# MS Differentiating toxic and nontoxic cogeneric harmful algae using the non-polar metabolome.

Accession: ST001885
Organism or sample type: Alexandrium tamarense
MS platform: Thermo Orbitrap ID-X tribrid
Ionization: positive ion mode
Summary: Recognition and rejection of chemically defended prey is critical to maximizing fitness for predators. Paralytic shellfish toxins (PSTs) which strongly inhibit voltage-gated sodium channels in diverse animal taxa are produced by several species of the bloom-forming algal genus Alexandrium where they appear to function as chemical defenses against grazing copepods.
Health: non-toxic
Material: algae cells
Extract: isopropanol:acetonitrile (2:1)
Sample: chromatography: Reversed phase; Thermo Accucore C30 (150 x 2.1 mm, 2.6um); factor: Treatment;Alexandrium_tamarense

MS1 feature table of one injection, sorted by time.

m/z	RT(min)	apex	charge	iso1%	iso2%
974.818	7.31	1.3e6	-	-	-
1914.463	7.31	9.7e5	1	60	-
896.682	7.31	7.2e5	-	-	-
1046.817	7.31	7.0e5	1	58	-
1143.368	7.31	6.9e5	1	71	52
994.843	7.31	5.9e5	1	84	-
1142.368	7.31	5.8e5	-	-	-
982.786	7.31	4.4e5	-	-	-
1969.434	7.31	3.8e5	-	-	-
824.713	7.32	2.5e6	1	75	26
910.750	7.32	2.0e6	1	59	-
968.770	7.32	1.8e6	1	96	-
1110.849	7.32	1.8e6	1	82	39
1124.864	7.32	1.4e6	1	82	43
754.635	7.32	1.1e6	1	52	-
1963.475	7.32	8.3e5	1	121	97
952.739	7.32	8.2e5	1	71	-
1011.684	7.32	5.7e5	1	100	-
1477.017	7.32	4.0e5	1	117	76
962.781	7.32	3.9e5	-	-	-
1589.462	7.32	3.9e5	-	-	-
1303.364	7.32	1.7e6	1	114	-
1045.726	7.32	1.7e6	1	74	28
1068.802	7.32	1.2e6	1	80	-
980.828	7.32	8.2e5	-	-	-
815.695	7.32	8.1e5	-	-	-
1006.843	7.32	7.8e5	1	61	-
934.750	7.32	6.7e5	1	49	-
810.697	7.32	5.4e5	-	-	-
1016.770	7.33	3.5e6	1	72	-
838.750	7.33	9.3e5	1	59	-
800.677	7.33	8.2e5	-	-	-
737.608	7.33	7.1e5	1	45	-
1838.431	7.33	6.2e5	-	-	-
1317.380	7.33	5.8e5	1	93	97
1306.384	7.33	5.5e5	-	-	-
912.729	7.33	5.5e5	-	-	-
750.559	7.33	5.3e5	-	-	-
1304.385	7.33	3.8e5	-	-	-
1347.432	7.33	3.8e5	-	-	-
